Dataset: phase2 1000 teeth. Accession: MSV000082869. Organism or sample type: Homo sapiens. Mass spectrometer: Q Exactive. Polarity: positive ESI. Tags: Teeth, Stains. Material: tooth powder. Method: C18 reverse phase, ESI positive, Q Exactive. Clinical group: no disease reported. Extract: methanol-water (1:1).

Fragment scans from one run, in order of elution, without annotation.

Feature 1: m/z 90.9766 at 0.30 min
79.0180 (999), 80.0346 (139), 81.0333 (570), 82.0531 (61), 84.0117 (118), 88.0232 (496), 90.9767 (745)

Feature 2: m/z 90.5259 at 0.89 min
79.0181 (999), 88.0232 (337)

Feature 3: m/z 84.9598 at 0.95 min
84.9598 (999), 85.0286 (90), 85.0398 (265), 85.0476 (163), 85.0648 (56), 85.0761 (318), 85.0840 (128)

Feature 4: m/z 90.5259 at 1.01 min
79.0181 (999), 88.0233 (470)

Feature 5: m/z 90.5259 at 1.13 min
79.0181 (999), 88.0233 (397)

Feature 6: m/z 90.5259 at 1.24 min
79.0181 (999), 88.0233 (422)

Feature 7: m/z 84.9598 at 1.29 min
84.9599 (999), 85.0286 (105), 85.0399 (230), 85.0474 (110), 85.0650 (66), 85.0763 (252), 85.0840 (67)

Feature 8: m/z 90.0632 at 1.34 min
79.0181 (999), 87.0041 (39), 88.0232 (499), 90.0631 (101)

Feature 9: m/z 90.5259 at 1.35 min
79.0181 (999), 88.0233 (367)

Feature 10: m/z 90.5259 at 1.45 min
79.0181 (999), 88.0232 (587)

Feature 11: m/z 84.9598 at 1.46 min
84.9598 (999), 85.0286 (123), 85.0398 (291), 85.0476 (163), 85.0649 (55), 85.0761 (345), 85.0840 (82)

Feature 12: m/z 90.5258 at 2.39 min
79.0181 (999), 88.0233 (524)

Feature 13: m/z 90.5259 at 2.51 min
76.5153 (316), 79.0180 (999), 88.0233 (434)

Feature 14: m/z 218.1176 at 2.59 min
88.0758 (96), 103.0542 (79), 107.0492 (34), 131.0492 (999), 147.0440 (36), 151.0867 (32), 200.1065 (86), 200.2010 (23), 218.1148 (984)

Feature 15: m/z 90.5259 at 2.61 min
79.0181 (999), 88.0232 (436)

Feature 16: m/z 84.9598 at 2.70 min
84.9598 (999), 85.0285 (116), 85.0397 (461), 85.0478 (155), 85.0761 (435), 85.0843 (129)

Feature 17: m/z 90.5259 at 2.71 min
77.8789 (56), 79.0180 (999), 88.0233 (600)

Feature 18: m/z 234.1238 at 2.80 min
84.0813 (46), 93.0449 (84), 96.0808 (115), 102.0551 (67), 105.0699 (118), 108.0557 (247), 120.0811 (85), 134.0717 (47), 188.1067 (90), 189.1025 (206), 190.1342 (119), 216.1006 (62), 217.0994 (49), 234.1256 (999)

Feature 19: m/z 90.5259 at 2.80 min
79.0181 (999), 88.0232 (610)

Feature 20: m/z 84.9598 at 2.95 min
84.9598 (999), 85.0285 (54), 85.0398 (395), 85.0476 (60), 85.0762 (394), 85.0843 (51)

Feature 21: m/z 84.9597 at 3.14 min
84.9598 (999), 85.0287 (47), 85.0397 (343), 85.0476 (58), 85.0649 (47), 85.0763 (359), 85.0843 (100)

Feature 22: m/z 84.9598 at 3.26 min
84.9598 (999), 85.0286 (61), 85.0399 (464), 85.0477 (109), 85.0651 (58), 85.0763 (405), 85.0843 (69)

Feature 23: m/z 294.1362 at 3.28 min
84.0440 (12), 86.0966 (178), 110.0713 (450), 130.0317 (20), 143.0254 (21), 177.0908 (18), 181.0651 (14), 192.0661 (119), 193.0854 (61), 209.1287 (13), 222.1037 (42), 234.1127 (199), 276.2309 (22), 294.1355 (999)

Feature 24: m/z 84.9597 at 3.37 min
84.9599 (999), 85.0399 (487), 85.0476 (122), 85.0762 (477)

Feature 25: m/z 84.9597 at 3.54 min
84.9598 (999), 85.0397 (558), 85.0479 (200), 85.0760 (424), 85.0841 (79)

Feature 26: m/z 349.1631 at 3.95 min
113.0597 (999), 114.0631 (580), 129.0168 (22), 332.1637 (115), 349.1666 (266)

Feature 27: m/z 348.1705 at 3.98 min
113.0597 (999), 119.0855 (140), 127.0212 (49), 128.0244 (22), 156.0112 (242), 168.0654 (25), 197.0635 (26), 198.0219 (94), 198.0608 (55), 316.1436 (41), 331.1678 (297), 348.1706 (625)

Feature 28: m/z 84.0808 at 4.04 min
82.0649 (16), 84.0809 (999)

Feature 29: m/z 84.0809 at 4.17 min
81.2040 (17), 84.0810 (999)

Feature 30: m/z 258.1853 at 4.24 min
83.0858 (14), 97.1012 (13), 159.0679 (15), 212.2374 (420), 216.1388 (14), 223.1703 (11), 240.2694 (14), 258.1854 (999)

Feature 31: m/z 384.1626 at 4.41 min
216.0484 (47), 333.1725 (58), 351.1306 (27), 352.1032 (21), 366.1526 (999), 367.1264 (169), 384.1636 (802)

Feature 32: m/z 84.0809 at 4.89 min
84.0445 (999), 84.0809 (448)

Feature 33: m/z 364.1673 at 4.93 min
83.0856 (23), 104.0705 (201), 276.0961 (22), 318.1431 (38), 326.3051 (999), 328.3112 (88), 346.1355 (32)

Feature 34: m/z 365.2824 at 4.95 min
104.0707 (106), 105.0741 (26), 327.3088 (999), 329.3145 (32), 365.2828 (640)

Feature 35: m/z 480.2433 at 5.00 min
91.0543 (256), 104.1069 (6), 121.0283 (108), 225.0785 (9), 242.0162 (6), 260.0467 (55), 302.0936 (162), 308.2943 (229), 331.3905 (6), 339.2904 (51), 352.2046 (112), 388.1808 (157), 444.2690 (24), 480.2444 (999)

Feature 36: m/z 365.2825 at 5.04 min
83.0856 (24), 104.0706 (110), 105.0742 (24), 109.0648 (21), 165.0911 (175), 172.9999 (35), 198.0493 (21), 321.1255 (26), 323.1046 (24), 327.3086 (999), 329.3148 (30), 347.1435 (62), 365.2826 (492)

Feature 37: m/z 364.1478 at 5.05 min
83.0857 (33), 97.1012 (30), 104.0706 (149), 162.0914 (46), 198.0492 (80), 305.1001 (22), 318.1073 (25), 320.1225 (56), 326.3052 (999), 328.3114 (86), 346.1384 (65), 364.1497 (174)

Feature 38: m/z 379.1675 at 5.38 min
91.0544 (15), 105.0699 (458), 106.0733 (275), 109.0648 (19), 119.0856 (19), 185.0541 (134), 186.0575 (113), 211.0548 (14), 221.0543 (15), 222.0577 (21), 228.0587 (14), 229.0628 (15), 323.1831 (60), 379.1680 (999)

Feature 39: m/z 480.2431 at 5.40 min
85.1013 (7), 89.0599 (16), 91.0543 (254), 121.0649 (11), 125.0152 (13), 133.0864 (13), 134.0962 (8), 301.1108 (26), 354.2192 (8), 388.1806 (343), 480.2433 (999)

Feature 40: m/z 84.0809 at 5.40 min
81.9512 (29), 84.0809 (999)

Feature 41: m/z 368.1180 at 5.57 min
160.0757 (41), 161.0834 (43), 194.0633 (99), 203.0396 (59), 218.0634 (559), 219.0712 (210), 292.1330 (61), 310.0890 (87), 320.1643 (54), 325.1128 (999), 335.1876 (152), 338.1201 (42), 353.1443 (312), 368.1192 (449)

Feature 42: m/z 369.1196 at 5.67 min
117.0698 (46), 119.0856 (415), 146.0725 (37), 153.0468 (68), 155.0435 (66), 176.9683 (33), 181.0415 (53), 183.0385 (41), 218.0635 (41), 219.0153 (999), 219.0674 (69), 326.1158 (107), 336.1925 (38), 354.1473 (69)

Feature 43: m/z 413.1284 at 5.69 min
79.0544 (23), 91.0543 (22), 105.0699 (764), 106.0733 (471), 133.0648 (139), 133.1011 (23), 219.0152 (279), 220.0188 (252), 245.0161 (27), 262.0209 (37), 263.0245 (35), 357.1456 (71), 359.1428 (66), 413.1288 (999)

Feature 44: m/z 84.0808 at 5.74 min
75.3969 (33), 84.0809 (999)

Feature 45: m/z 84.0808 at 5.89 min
81.1152 (27), 84.0809 (999)

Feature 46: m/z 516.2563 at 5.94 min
208.0790 (88), 225.0909 (155), 263.0468 (227), 266.1301 (41), 309.1846 (484), 319.1093 (431), 366.1525 (161), 375.1723 (999), 431.2347 (377), 473.2023 (140), 487.2975 (203), 498.2526 (33), 501.2343 (91), 516.2570 (785)

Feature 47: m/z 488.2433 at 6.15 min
251.1110 (22), 263.0467 (116), 264.0499 (106), 296.1275 (26), 319.1092 (114), 320.1125 (180), 321.1143 (25), 362.1385 (22), 375.1721 (165), 376.1755 (433), 404.1857 (225), 432.2377 (92), 446.2325 (999), 488.2435 (411)

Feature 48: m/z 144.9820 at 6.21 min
100.1121 (171), 103.9556 (125), 121.9662 (999), 144.9822 (83)

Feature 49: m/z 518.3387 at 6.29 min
197.0820 (22), 198.0748 (32), 263.0469 (200), 319.1094 (446), 320.1766 (23), 368.1672 (27), 375.1722 (999), 431.2346 (438), 487.2976 (334), 518.3342 (99)

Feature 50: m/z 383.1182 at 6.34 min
168.0576 (40), 169.0611 (27), 170.0544 (38), 171.0580 (29), 196.0527 (24), 197.0561 (25), 199.0535 (24), 234.0261 (286), 235.0296 (283), 339.0567 (25), 342.0795 (25), 355.0867 (53), 368.0982 (41), 383.1193 (999)

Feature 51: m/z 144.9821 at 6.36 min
100.1121 (147), 103.9556 (115), 121.9662 (999), 144.9822 (72)

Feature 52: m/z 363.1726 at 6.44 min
105.0700 (456), 106.0733 (259), 109.0649 (17), 133.1013 (13), 134.1047 (13), 145.0228 (41), 146.0260 (19), 185.0542 (16), 186.0575 (16), 235.0696 (26), 236.0732 (46), 278.1201 (18), 321.1266 (14), 363.1733 (999)

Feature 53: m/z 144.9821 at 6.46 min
100.1121 (161), 103.9556 (119), 121.9662 (999), 144.9822 (79)

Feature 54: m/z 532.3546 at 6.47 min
91.0544 (29), 119.0856 (999), 120.0889 (353), 133.0648 (140), 134.0682 (53), 263.0464 (30), 319.1091 (63), 375.1722 (180), 431.2351 (72), 487.2982 (52), 532.3506 (53)

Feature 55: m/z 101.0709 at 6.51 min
101.0347 (120), 101.0711 (999), 101.0790 (145), 101.1078 (41), 101.1150 (38)

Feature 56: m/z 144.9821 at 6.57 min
100.1120 (121), 103.9555 (131), 121.9661 (999), 144.9821 (78)

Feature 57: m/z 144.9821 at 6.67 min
100.1121 (127), 103.9556 (128), 121.9662 (999), 144.9822 (74)

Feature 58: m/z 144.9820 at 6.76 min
100.1121 (179), 103.9555 (131), 121.9662 (999), 144.9822 (78)

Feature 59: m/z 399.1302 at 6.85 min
79.0543 (17), 105.0700 (612), 106.0733 (394), 107.0763 (14), 109.0646 (15), 133.1011 (20), 134.1045 (17), 180.9809 (31), 221.0127 (25), 222.0160 (19), 271.0275 (17), 272.0316 (33), 357.0839 (18), 399.1321 (999)

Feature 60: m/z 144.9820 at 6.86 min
100.1121 (132), 103.9556 (134), 121.9662 (999), 144.9822 (81)

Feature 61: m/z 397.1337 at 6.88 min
91.0541 (23), 105.0700 (625), 106.0733 (359), 119.0855 (14), 133.1014 (14), 134.1041 (17), 178.9837 (60), 179.9873 (35), 270.0340 (25), 369.0237 (13), 379.3106 (29), 397.1337 (999)

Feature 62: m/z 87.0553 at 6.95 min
80.4183 (15), 87.0554 (999)

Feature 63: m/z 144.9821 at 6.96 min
100.1121 (149), 103.9556 (130), 121.9662 (999), 144.9822 (81)

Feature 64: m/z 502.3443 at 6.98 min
289.0983 (64), 345.1619 (248), 401.2242 (999), 457.2868 (444)

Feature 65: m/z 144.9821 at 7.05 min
100.1121 (174), 103.9556 (129), 121.9662 (999), 144.9822 (86)

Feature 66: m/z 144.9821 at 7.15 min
100.1121 (146), 103.9556 (131), 121.9662 (999), 144.9823 (81)

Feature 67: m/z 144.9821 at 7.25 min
100.1122 (160), 103.9557 (131), 121.9663 (999), 144.9823 (84)

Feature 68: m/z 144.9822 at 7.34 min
100.1121 (184), 103.9556 (130), 121.9662 (999), 144.9822 (81)

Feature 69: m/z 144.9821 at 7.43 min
100.1122 (206), 103.9557 (127), 121.9663 (999), 144.9823 (87)

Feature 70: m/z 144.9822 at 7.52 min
100.1122 (205), 103.9557 (122), 121.9663 (999), 144.9823 (83)

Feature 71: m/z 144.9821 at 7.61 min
100.1122 (232), 103.9557 (134), 121.9662 (999), 144.9823 (90)

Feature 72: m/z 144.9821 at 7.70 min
100.1121 (213), 103.9557 (125), 121.9662 (999), 144.9823 (90)

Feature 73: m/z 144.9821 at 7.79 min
100.1122 (121), 103.9557 (125), 121.9663 (999), 144.9822 (73)

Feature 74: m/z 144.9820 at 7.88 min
100.1121 (121), 103.9556 (120), 121.9662 (999), 144.9823 (91)

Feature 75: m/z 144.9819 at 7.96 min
100.1121 (128), 103.9555 (106), 121.9662 (999), 144.9820 (88)

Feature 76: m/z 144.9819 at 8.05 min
100.1122 (145), 103.9556 (140), 121.9662 (999), 144.9822 (93)

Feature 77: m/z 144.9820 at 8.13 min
100.1121 (149), 103.9556 (131), 121.9662 (999), 144.9823 (86)

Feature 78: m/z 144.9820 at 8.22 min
100.1122 (160), 103.9556 (115), 121.9662 (999), 144.9824 (83)

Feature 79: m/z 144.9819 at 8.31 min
100.1121 (185), 103.9555 (128), 121.9661 (999), 144.9821 (69)

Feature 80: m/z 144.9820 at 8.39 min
100.1121 (186), 103.9555 (120), 121.9662 (999), 144.9821 (82)

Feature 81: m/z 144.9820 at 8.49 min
100.1121 (212), 103.9557 (107), 121.9662 (999), 144.9821 (98)

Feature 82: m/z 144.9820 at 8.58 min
100.1121 (196), 103.9555 (113), 121.9662 (999), 144.9820 (91)

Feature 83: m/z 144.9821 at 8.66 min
100.1121 (184), 103.9556 (109), 121.9662 (999), 144.9822 (70)

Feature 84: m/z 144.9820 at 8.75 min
100.1121 (198), 103.9557 (120), 121.9662 (999), 144.9821 (98)

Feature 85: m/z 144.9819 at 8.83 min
100.1121 (200), 103.9555 (121), 121.9662 (999), 144.9820 (66)

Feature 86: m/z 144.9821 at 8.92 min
100.1121 (169), 103.9555 (126), 121.9662 (999), 144.9821 (92)

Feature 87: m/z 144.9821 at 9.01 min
100.1122 (165), 103.9556 (114), 121.9662 (999), 144.9823 (81)

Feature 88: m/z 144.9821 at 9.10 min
100.1121 (142), 103.9556 (129), 121.9662 (999), 144.9822 (86)

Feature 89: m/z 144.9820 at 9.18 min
100.1122 (141), 103.9556 (124), 121.9662 (999), 144.9822 (78)

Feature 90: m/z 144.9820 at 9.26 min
100.1121 (119), 103.9557 (129), 121.9663 (999), 144.9824 (95)

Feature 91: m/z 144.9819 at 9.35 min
100.1121 (109), 103.9556 (134), 121.9662 (999), 144.9822 (88)
